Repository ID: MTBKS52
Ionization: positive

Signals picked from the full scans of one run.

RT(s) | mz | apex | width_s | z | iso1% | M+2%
971 | 556.580 | 3.3e1 | 10 | - | - | -
971 | 470.468 | 2.2e1 | 4 | - | - | -
971 | 549.505 | 2.1e1 | 6 | - | - | -
971 | 525.513 | 2.0e1 | 8 | - | - | -
972 | 554.561 | 5.5e1 | 4 | 1 | 48 | -
972 | 692.695 | 3.9e1 | 15 | - | - | -
972 | 265.962 | 3.5e1 | 12 | - | - | -
972 | 656.596 | 3.2e1 | 5 | - | - | -
972 | 572.521 | 2.6e1 | 5 | - | - | -
972 | 443.327 | 2.1e1 | 7 | - | - | -
972 | 571.488 | 1.6e1 | 3 | - | - | -
972 | 603.554 | 4.1e1 | 5 | - | - | -
972 | 645.593 | 3.1e1 | 3 | - | - | -
972 | 659.621 | 3.0e1 | 7 | - | - | -
972 | 338.335 | 2.7e1 | 4 | - | - | -
972 | 716.707 | 2.5e1 | 8 | - | - | -
973 | 646.618 | 5.4e1 | 7 | 1 | 55 | -
973 | 678.682 | 4.4e1 | 8 | - | - | -
973 | 633.601 | 4.2e1 | 4 | - | - | -
973 | 588.544 | 4.2e1 | 7 | - | - | -
973 | 619.589 | 4.0e1 | 4 | - | - | -
973 | 680.694 | 3.3e1 | 9 | - | - | -
973 | 675.655 | 2.7e1 | 13 | - | - | -
973 | 383.272 | 2.2e1 | 5 | - | - | -
973 | 547.493 | 1.9e1 | 6 | - | - | -
973 | 533.482 | 1.8e1 | 6 | - | - | -
973 | 170.098 | 1.3e1 | 10 | - | - | -
973 | 512.511 | 3.4e1 | 4 | - | - | -
973 | 677.680 | 2.6e1 | 4 | - | - | -
973 | 518.469 | 2.1e1 | 7 | - | - | -
973 | 612.558 | 2.0e1 | 4 | - | - | -
973 | 301.151 | 1.9e1 | 3 | - | - | -
973 | 484.499 | 1.7e1 | 5 | - | - | -
973 | 170.102 | 1.1e1 | 5 | - | - | -
974 | 226.955 | 4.6e1 | 9 | - | - | -
974 | 602.553 | 4.4e1 | 4 | - | - | -
974 | 591.568 | 3.6e1 | 12 | - | - | -
974 | 319.302 | 3.1e1 | 4 | - | - | -
974 | 549.515 | 3.0e1 | 4 | - | - | -
974 | 601.543 | 3.0e1 | 15 | - | - | -
974 | 699.655 | 1.1e1 | 6 | - | - | -
974 | 595.592 | 4.9e1 | 10 | - | - | -
974 | 146.984 | 3.0e1 | 5 | - | - | -
974 | 338.342 | 2.8e1 | 15 | - | - | -
974 | 427.298 | 2.8e1 | 5 | - | - | -
974 | 141.986 | 2.4e1 | 16 | - | - | -
974 | 683.611 | 1.6e1 | 4 | - | - | -
974 | 217.110 | 1.6e1 | 4 | - | - | -
974 | 927.240 | 1.5e1 | 5 | - | - | -
974 | 284.914 | 1.3e1 | 4 | - | - | -
975 | 650.656 | 5.8e1 | 7 | - | - | -
975 | 567.568 | 4.2e1 | 15 | - | - | -
975 | 621.607 | 3.9e1 | 7 | - | - | -
975 | 184.984 | 3.6e1 | 8 | - | - | -
975 | 525.522 | 2.4e1 | 7 | - | - | -
975 | 102.092 | 1.9e1 | 6 | - | - | -
975 | 616.582 | 4.4e1 | 6 | - | - | -
975 | 551.529 | 3.9e1 | 25 | - | - | -
975 | 588.551 | 3.6e1 | 5 | - | - | -
975 | 586.521 | 3.4e1 | 11 | - | - | -
975 | 589.552 | 2.8e1 | 9 | - | - | -
975 | 182.190 | 2.0e1 | 13 | - | - | -
975 | 701.676 | 1.8e1 | 3 | - | - | -
976 | 676.670 | 4.7e1 | 13 | - | - | -
976 | 581.580 | 4.3e1 | 24 | - | - | -
976 | 273.168 | 3.8e1 | 4 | - | - | -
976 | 637.643 | 3.0e1 | 6 | - | - | -
976 | 528.547 | 2.1e1 | 12 | - | - | -
976 | 541.551 | 2.0e1 | 16 | - | - | -
976 | 523.501 | 2.0e1 | 7 | - | - | -
976 | 497.494 | 1.4e1 | 4 | - | - | -
976 | 391.286 | 1.1e1 | 3 | - | - | -
976 | 554.568 | 5.4e1 | 4 | - | - | -
976 | 441.304 | 4.7e1 | 6 | - | - | -
976 | 714.678 | 3.1e1 | 2 | - | - | -
976 | 712.676 | 2.3e1 | 5 | - | - | -
976 | 406.330 | 1.9e1 | 7 | - | - | -
977 | 678.671 | 4.3e1 | 4 | - | - | -
977 | 265.966 | 3.8e1 | 9 | - | - | -
977 | 649.646 | 3.4e1 | 7 | - | - | -
977 | 684.646 | 2.3e1 | 5 | - | - | -
977 | 720.727 | 2.1e1 | 4 | - | - | -
977 | 521.489 | 1.9e1 | 5 | - | - | -
977 | 576.546 | 5.8e1 | 5 | - | - | -
977 | 548.515 | 4.5e1 | 20 | - | - | -
977 | 215.127 | 2.7e1 | 6 | - | - | -
977 | 718.716 | 2.5e1 | 3 | - | - | -
977 | 691.698 | 2.3e1 | 6 | - | - | -
977 | 140.994 | 2.3e1 | 7 | - | - | -
978 | 579.560 | 3.8e1 | 7 | - | - | -
978 | 510.494 | 3.5e1 | 11 | - | - | -
978 | 631.589 | 3.4e1 | 10 | - | - | -
978 | 698.656 | 2.1e1 | 4 | - | - | -
978 | 482.464 | 1.6e1 | 4 | - | - | -
978 | 182.966 | 1.3e1 | 5 | - | - | -
978 | 600.547 | 3.5e1 | 3 | - | - | -
978 | 666.689 | 3.3e1 | 3 | - | - | -
978 | 726.679 | 2.4e1 | 5 | - | - | -
978 | 496.477 | 2.4e1 | 6 | - | - | -
978 | 639.661 | 2.4e1 | 8 | - | - | -
978 | 740.683 | 2.2e1 | 3 | - | - | -
978 | 712.664 | 2.2e1 | 7 | - | - | -
978 | 732.705 | 2.0e1 | 5 | - | - | -
978 | 504.448 | 1.9e1 | 3 | - | - | -
978 | 112.086 | 1.7e1 | 13 | - | - | -
978 | 571.504 | 1.6e1 | 5 | - | - | -
979 | 590.555 | 5.1e1 | 7 | - | - | -
979 | 644.607 | 4.8e1 | 13 | - | - | -
979 | 672.642 | 4.2e1 | 17 | - | - | -
979 | 226.951 | 3.7e1 | 5 | - | - | -
979 | 665.655 | 3.7e1 | 5 | - | - | -
979 | 663.660 | 3.5e1 | 9 | - | - | -
979 | 102.128 | 2.8e1 | 12 | - | - | -
979 | 610.618 | 5.0e1 | 15 | - | - | -
979 | 702.686 | 3.0e1 | 5 | - | - | -
979 | 494.470 | 2.3e1 | 5 | - | - | -
979 | 559.506 | 1.8e1 | 5 | - | - | -
979 | 507.459 | 1.4e1 | 9 | - | - | -
979 | 568.456 | 1.4e1 | 3 | - | - | -
979 | 653.561 | 1.4e1 | 3 | - | - | -
979 | 742.719 | 1.2e1 | 5 | - | - | -
980 | 550.528 | 5.5e1 | 20 | - | - | -
980 | 565.542 | 4.2e1 | 8 | - | - | -
980 | 670.625 | 2.9e1 | 6 | - | - | -
980 | 557.570 | 1.3e1 | 3 | - | - | -
980 | 257.132 | 1.3e1 | 8 | - | - | -
980 | 624.635 | 5.6e1 | 26 | - | - | -
980 | 656.609 | 4.3e1 | 15 | - | - | -
980 | 569.584 | 3.7e1 | 6 | - | - | -
980 | 597.621 | 2.3e1 | 8 | - | - | -
980 | 533.490 | 1.5e1 | 8 | - | - | -
980 | 756.724 | 1.3e1 | 6 | - | - | -
981 | 602.561 | 5.6e1 | 16 | - | - | -
981 | 593.574 | 4.8e1 | 13 | - | - | -
981 | 562.523 | 4.5e1 | 4 | - | - | -
981 | 534.496 | 3.4e1 | 10 | - | - | -
981 | 184.990 | 3.2e1 | 7 | - | - | -
981 | 700.672 | 3.1e1 | 13 | - | - | -
981 | 631.590 | 2.9e1 | 6 | - | - | -
981 | 661.644 | 2.8e1 | 3 | - | - | -
981 | 645.614 | 2.6e1 | 9 | - | - | -
981 | 399.303 | 2.5e1 | 10 | - | - | -
981 | 584.605 | 2.4e1 | 4 | - | - | -
981 | 430.917 | 2.2e1 | 7 | - | - | -
981 | 714.680 | 2.0e1 | 4 | - | - | -
981 | 484.486 | 1.7e1 | 4 | - | - | -
981 | 301.156 | 1.6e1 | 3 | - | - | -
981 | 362.922 | 1.6e1 | 6 | - | - | -
981 | 607.285 | 3.3e1 | 3 | - | - | -
981 | 229.140 | 3.0e1 | 11 | - | - | -
981 | 549.525 | 2.0e1 | 4 | - | - | -
981 | 506.462 | 1.9e1 | 6 | - | - | -
981 | 103.960 | 1.7e1 | 8 | - | - | -
981 | 397.294 | 1.6e1 | 5 | - | - | -
981 | 186.980 | 1.3e1 | 8 | - | - | -
981 | 243.893 | 1.3e1 | 6 | - | - | -
982 | 607.593 | 5.0e1 | 7 | - | - | -
982 | 619.591 | 4.2e1 | 6 | - | - | -
982 | 649.637 | 4.0e1 | 6 | - | - | -
982 | 704.691 | 3.9e1 | 10 | 1 | 70 | -
982 | 706.702 | 3.0e1 | 5 | - | - | -
982 | 639.643 | 2.8e1 | 5 | - | - | -
982 | 659.620 | 2.6e1 | 5 | - | - | -
982 | 217.107 | 2.0e1 | 7 | - | - | -
982 | 927.232 | 1.7e1 | 5 | - | - | -
982 | 664.662 | 5.2e1 | 12 | - | - | -
982 | 508.483 | 3.1e1 | 10 | - | - | -
982 | 675.665 | 2.8e1 | 3 | - | - | -
982 | 549.509 | 2.3e1 | 4 | - | - | -
982 | 528.548 | 2.1e1 | 7 | - | - | -
982 | 717.683 | 2.0e1 | 5 | - | - | -
982 | 520.493 | 2.0e1 | 6 | - | - | -
982 | 511.495 | 2.0e1 | 6 | - | - | -
982 | 500.524 | 1.9e1 | 6 | - | - | -
982 | 760.733 | 1.8e1 | 3 | - | - | -
982 | 355.285 | 1.7e1 | 6 | - | - | -
983 | 538.524 | 4.9e1 | 6 | - | - | -
983 | 522.502 | 3.9e1 | 29 | - | - | -
983 | 617.572 | 3.8e1 | 11 | - | - | -
983 | 673.639 | 3.1e1 | 9 | - | - | -
983 | 551.519 | 2.7e1 | 5 | - | - | -
983 | 611.621 | 2.4e1 | 10 | - | - | -
983 | 485.349 | 2.3e1 | 5 | - | - | -
983 | 699.632 | 2.3e1 | 4 | - | - | -
983 | 102.093 | 1.5e1 | 5 | - | - | -
983 | 259.152 | 1.3e1 | 5 | - | - | -
983 | 574.536 | 4.1e1 | 6 | - | - | -
983 | 684.650 | 2.8e1 | 5 | - | - | -
983 | 583.593 | 2.7e1 | 4 | - | - | -
983 | 734.732 | 2.2e1 | 4 | - | - | -
984 | 536.516 | 4.4e1 | 15 | - | - | -
984 | 553.538 | 3.5e1 | 7 | - | - | -
984 | 496.495 | 2.9e1 | 6 | - | - | -
984 | 575.526 | 2.5e1 | 4 | - | - | -
984 | 173.077 | 1.2e1 | 4 | - | - | -
984 | 136.022 | 1.2e1 | 3 | - | - | -
984 | 597.611 | 2.8e1 | 6 | - | - | -
984 | 685.644 | 1.7e1 | 6 | - | - | -
984 | 555.576 | 1.7e1 | 3 | - | - | -
984 | 695.724 | 1.4e1 | 5 | - | - | -
985 | 562.536 | 5.2e1 | 4 | - | - | -
985 | 616.578 | 5.2e1 | 9 | 1 | 57 | -
985 | 605.579 | 5.0e1 | 5 | - | - | -
985 | 630.596 | 4.9e1 | 11 | - | - | -
985 | 591.561 | 4.5e1 | 11 | - | - | -
985 | 129.989 | 3.5e1 | 14 | - | - | -
985 | 688.675 | 3.3e1 | 11 | - | - | -
985 | 686.656 | 2.9e1 | 7 | - | - | -
985 | 514.527 | 2.2e1 | 4 | - | - | -
985 | 547.498 | 2.0e1 | 7 | - | - | -
985 | 662.646 | 4.6e1 | 4 | - | - | -
985 | 658.625 | 4.4e1 | 6 | - | - | -
985 | 692.693 | 3.5e1 | 3 | - | - | -
985 | 614.556 | 2.7e1 | 5 | - | - | -
985 | 601.535 | 2.4e1 | 5 | - | - | -
985 | 621.440 | 2.4e1 | 4 | - | - | -
985 | 655.595 | 2.2e1 | 6 | - | - | -
985 | 542.569 | 2.0e1 | 4 | - | - | -
985 | 401.944 | 1.5e1 | 4 | - | - | -
985 | 567.345 | 1.2e1 | 7 | - | - | -
986 | 691.693 | 3.1e1 | 5 | - | - | -
986 | 546.499 | 2.8e1 | 18 | - | - | -
986 | 558.502 | 2.7e1 | 3 | - | - | -
986 | 703.650 | 2.0e1 | 3 | - | - | -
986 | 747.736 | 1.5e1 | 5 | - | - | -
986 | 136.026 | 1.5e1 | 5 | - | - | -
986 | 571.598 | 1.1e1 | 4 | - | - | -
986 | 690.680 | 3.7e1 | 4 | - | - | -
986 | 139.989 | 3.1e1 | 9 | - | - | -
986 | 626.542 | 2.6e1 | 5 | - | - | -
986 | 677.668 | 2.6e1 | 7 | - | - | -
986 | 512.511 | 2.6e1 | 4 | - | - | -
986 | 584.623 | 2.6e1 | 3 | - | - | -
986 | 689.655 | 2.3e1 | 3 | - | - | -
986 | 186.151 | 1.6e1 | 11 | - | - | -
986 | 393.298 | 1.5e1 | 5 | - | - | -
987 | 596.609 | 5.2e1 | 6 | - | - | -
987 | 265.963 | 4.7e1 | 9 | - | - | -
987 | 534.503 | 3.4e1 | 14 | - | - | -
987 | 441.306 | 3.3e1 | 14 | - | - | -
987 | 637.637 | 3.0e1 | 3 | - | - | -
987 | 656.602 | 2.6e1 | 4 | - | - | -
987 | 625.636 | 2.2e1 | 3 | - | - | -
987 | 523.495 | 1.8e1 | 6 | - | - | -
987 | 519.470 | 1.3e1 | 4 | - | - | -
987 | 662.657 | 5.2e1 | 13 | - | - | -
987 | 672.647 | 3.8e1 | 2 | - | - | -
987 | 619.581 | 3.6e1 | 7 | - | - | -
988 | 562.531 | 5.0e1 | 15 | - | - | -
988 | 679.655 | 3.5e1 | 4 | - | - | -
988 | 510.500 | 3.3e1 | 8 | - | - | -
988 | 526.528 | 3.2e1 | 6 | - | - | -
988 | 586.524 | 3.0e1 | 5 | - | - | -
988 | 575.531 | 2.5e1 | 5 | - | - | -
988 | 430.908 | 2.1e1 | 6 | - | - | -
988 | 217.103 | 2.1e1 | 4 | - | - | -
988 | 468.447 | 1.9e1 | 6 | - | - | -
988 | 644.597 | 4.2e1 | 3 | - | - | -
988 | 215.124 | 3.7e1 | 6 | - | - | -
988 | 600.545 | 2.8e1 | 3 | - | - | -
988 | 629.568 | 2.6e1 | 7 | - | - | -
988 | 383.274 | 2.5e1 | 9 | - | - | -
988 | 598.616 | 2.4e1 | 3 | - | - | -
988 | 657.609 | 2.2e1 | 8 | - | - | -
988 | 559.492 | 1.8e1 | 3 | - | - | -
989 | 265.968 | 4.5e1 | 4 | - | - | -
989 | 587.530 | 2.4e1 | 6 | - | - | -
989 | 399.309 | 2.1e1 | 4 | - | - | -
989 | 102.091 | 1.7e1 | 3 | - | - | -
989 | 573.523 | 1.6e1 | 3 | - | - | -
989 | 792.534 | 1.5e1 | 3 | - | - | -
989 | 301.151 | 1.5e1 | 6 | - | - | -
989 | 559.386 | 1.5e1 | 6 | - | - | -
989 | 676.678 | 4.2e1 | 5 | - | - | -
989 | 338.342 | 2.1e1 | 5 | - | - | -
989 | 497.482 | 1.6e1 | 7 | - | - | -
989 | 365.890 | 1.2e1 | 5 | - | - | -
989 | 495.486 | 1.1e1 | 5 | - | - | -
990 | 540.548 | 4.1e1 | 4 | - | - | -
990 | 633.603 | 3.6e1 | 4 | - | - | -
990 | 663.646 | 3.3e1 | 10 | - | - | -
990 | 597.614 | 2.9e1 | 3 | - | - | -
990 | 506.470 | 1.8e1 | 4 | - | - | -
990 | 406.326 | 1.6e1 | 9 | - | - | -
990 | 726.687 | 1.6e1 | 6 | - | - | -
990 | 658.612 | 4.8e1 | 6 | - | - | -
990 | 551.533 | 2.9e1 | 6 | - | - | -
990 | 704.707 | 2.7e1 | 3 | - | - | -
990 | 714.679 | 2.4e1 | 6 | - | - | -
990 | 391.292 | 1.4e1 | 4 | - | - | -
991 | 674.642 | 4.4e1 | 6 | - | - | -
991 | 642.598 | 3.8e1 | 7 | - | - | -
991 | 631.585 | 3.1e1 | 9 | - | - | -
991 | 614.569 | 3.0e1 | 3 | - | - | -
991 | 526.541 | 3.0e1 | 7 | - | - | -
991 | 706.711 | 2.8e1 | 4 | - | - | -
991 | 509.488 | 1.7e1 | 3 | - | - | -
991 | 611.522 | 1.4e1 | 5 | - | - | -
991 | 530.843 | 1.3e1 | 3 | - | - | -
991 | 326.874 | 1.1e1 | 2 | - | - | -
991 | 589.554 | 3.2e1 | 5 | - | - | -
991 | 628.587 | 3.2e1 | 4 | - | - | -
991 | 684.636 | 2.6e1 | 5 | - | - | -
991 | 813.516 | 2.6e1 | 4 | - | - | -
991 | 621.437 | 2.5e1 | 4 | - | - | -
991 | 355.280 | 2.2e1 | 11 | - | - | -
991 | 112.085 | 1.6e1 | 13 | - | - | -
991 | 671.625 | 1.6e1 | 4 | - | - | -
991 | 331.210 | 1.3e1 | 7 | - | - | -
992 | 662.645 | 4.8e1 | 3 | - | - | -
992 | 609.607 | 4.2e1 | 21 | - | - | -
992 | 579.568 | 3.2e1 | 3 | - | - | -
992 | 694.635 | 2.9e1 | 4 | - | - | -
992 | 430.921 | 2.5e1 | 6 | - | - | -
992 | 217.108 | 2.0e1 | 6 | - | - | -
992 | 511.496 | 1.9e1 | 3 | - | - | -
992 | 257.138 | 1.7e1 | 7 | - | - | -
992 | 774.769 | 1.1e1 | 5 | - | - | -
992 | 591.561 | 3.5e1 | 5 | - | - | -
992 | 612.639 | 2.7e1 | 4 | - | - | -
992 | 559.504 | 2.0e1 | 4 | - | - | -
992 | 479.335 | 1.7e1 | 4 | - | - | -
992 | 143.959 | 1.6e1 | 5 | - | - | -
992 | 517.448 | 1.3e1 | 5 | - | - | -
993 | 595.596 | 4.9e1 | 10 | - | - | -
993 | 688.664 | 4.6e1 | 10 | - | - | -
993 | 607.592 | 4.5e1 | 11 | - | - | -
993 | 690.687 | 4.4e1 | 10 | - | - | -
993 | 602.553 | 4.3e1 | 11 | - | - | -
993 | 560.523 | 3.1e1 | 5 | - | - | -
993 | 668.604 | 3.0e1 | 8 | - | - | -
993 | 680.707 | 3.0e1 | 6 | - | - | -
993 | 673.629 | 2.4e1 | 4 | - | - | -
993 | 498.505 | 2.3e1 | 5 | - | - | -
993 | 573.513 | 1.7e1 | 3 | - | - | -
993 | 170.099 | 1.7e1 | 9 | - | - | -
993 | 527.547 | 1.4e1 | 4 | - | - | -
993 | 140.997 | 1.2e1 | 4 | - | - | -
993 | 341.266 | 1.1e1 | 5 | - | - | -
993 | 621.608 | 4.5e1 | 17 | - | - | -
993 | 129.990 | 3.1e1 | 4 | - | - | -
993 | 583.608 | 2.5e1 | 5 | - | - | -
993 | 397.295 | 1.9e1 | 3 | - | - | -
993 | 485.349 | 1.8e1 | 7 | - | - | -
994 | 538.535 | 4.7e1 | 3 | - | - | -
994 | 413.268 | 4.6e1 | 14 | - | - | -
994 | 537.508 | 3.1e1 | 4 | - | - | -
994 | 572.508 | 2.6e1 | 6 | - | - | -
994 | 569.577 | 2.4e1 | 4 | - | - | -
994 | 555.569 | 2.4e1 | 4 | - | - | -
994 | 545.476 | 2.0e1 | 12 | - | - | -
994 | 505.444 | 1.5e1 | 5 | - | - | -
994 | 549.512 | 3.6e1 | 6 | - | - | -
994 | 229.140 | 3.3e1 | 5 | - | - | -
994 | 563.530 | 2.6e1 | 9 | - | - | -
994 | 736.702 | 2.4e1 | 4 | - | - | -
995 | 588.555 | 4.5e1 | 4 | - | - | -
995 | 600.524 | 3.0e1 | 4 | - | - | -
995 | 661.629 | 2.8e1 | 5 | - | - | -
995 | 556.576 | 2.5e1 | 8 | - | - | -
995 | 597.506 | 1.6e1 | 4 | - | - | -
995 | 566.903 | 1.3e1 | 5 | - | - | -
995 | 861.686 | 1.1e1 | 7 | - | - | -
995 | 595.584 | 4.7e1 | 11 | - | - | -
995 | 630.595 | 4.3e1 | 5 | - | - | -
995 | 678.690 | 3.7e1 | 3 | - | - | -
995 | 508.477 | 3.1e1 | 6 | - | - | -
995 | 539.532 | 2.8e1 | 27 | - | - | -
995 | 535.503 | 1.8e1 | 4 | - | - | -
995 | 359.243 | 1.4e1 | 4 | - | - | -
995 | 511.507 | 1.3e1 | 2 | - | - | -
996 | 158.965 | 4.0e1 | 31 | - | - | -
996 | 621.426 | 3.4e1 | 3 | - | - | -
996 | 721.560 | 2.3e1 | 6 | - | - | -
996 | 514.538 | 1.3e1 | 6 | - | - | -
996 | 740.720 | 1.2e1 | 3 | - | - | -
996 | 540.548 | 4.2e1 | 5 | - | - | -
996 | 591.550 | 4.2e1 | 7 | - | - | -
996 | 574.534 | 3.8e1 | 15 | - | - | -
996 | 534.492 | 3.1e1 | 5 | - | - | -
996 | 665.578 | 3.0e1 | 4 | - | - | -
996 | 304.971 | 2.9e1 | 4 | - | - | -
996 | 520.487 | 2.4e1 | 5 | - | - | -
996 | 724.668 | 1.8e1 | 5 | - | - | -
996 | 667.685 | 1.8e1 | 6 | - | - | -
996 | 401.933 | 1.6e1 | 4 | - | - | -
996 | 484.475 | 1.6e1 | 4 | - | - | -
996 | 543.453 | 1.2e1 | 6 | - | - | -
997 | 538.527 | 4.9e1 | 4 | - | - | -
997 | 614.564 | 4.3e1 | 17 | - | - | -
997 | 628.570 | 3.8e1 | 11 | - | - | -
997 | 640.604 | 3.3e1 | 5 | - | - | -
997 | 577.555 | 3.2e1 | 3 | - | - | -
997 | 651.656 | 2.4e1 | 10 | - | - | -
997 | 685.629 | 1.9e1 | 3 | - | - | -
997 | 689.657 | 1.8e1 | 5 | - | - | -
997 | 186.150 | 1.8e1 | 4 | - | - | -
997 | 695.600 | 1.2e1 | 3 | - | - | -
998 | 662.656 | 5.5e1 | 8 | - | - | -
998 | 646.630 | 4.3e1 | 6 | - | - | -
